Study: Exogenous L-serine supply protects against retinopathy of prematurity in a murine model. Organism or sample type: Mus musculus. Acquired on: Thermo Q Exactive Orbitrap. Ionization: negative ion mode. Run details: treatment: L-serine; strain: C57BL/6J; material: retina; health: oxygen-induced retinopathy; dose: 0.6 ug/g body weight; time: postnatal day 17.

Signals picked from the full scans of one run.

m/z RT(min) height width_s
96.9588 4.31 3.4e4 16
181.9724 4.31 1.4e4 7
106.0598 4.33 9.4e4 19
307.9163 4.33 2.7e4 33
94.9628 4.33 1.8e4 23
253.1195 4.33 1.5e4 96
281.1144 4.33 1.2e4 31
124.9899 4.35 1.0e5 16
305.9181 4.35 3.4e4 27
176.0194 4.35 1.6e4 30
218.9834 4.35 1.6e4 32
281.1053 4.35 1.3e4 26
153.9800 4.38 1.6e4 34
173.0566 4.38 1.4e4 51
238.0377 4.38 1.2e4 26
146.0457 4.40 2.9e4 62
214.1084 4.40 2.0e4 72
110.0709 4.40 1.6e4 25
145.0585 4.40 1.5e4 77
744.5518 4.40 1.2e4 9
149.0534 4.44 2.9e4 58
93.0275 4.44 1.9e4 85
83.0100 4.44 1.7e4 74
244.1191 4.44 1.3e4 87
119.9746 4.46 4.9e4 39
101.0595 4.46 3.8e4 44
120.0427 4.46 2.5e4 25
137.0535 4.46 2.2e4 64
217.0717 4.46 2.1e4 54
149.0262 4.46 1.9e4 27
129.0443 4.46 1.9e4 34
190.0607 4.46 1.5e4 75
244.0827 4.46 1.5e4 87
105.0318 4.46 1.4e4 49
208.0614 4.46 1.4e4 37
120.0315 4.46 1.3e4 23
284.1252 4.46 1.2e4 22
178.0971 4.46 1.1e4 61
85.9983 4.48 2.5e4 125
341.1944 4.48 1.7e4 100
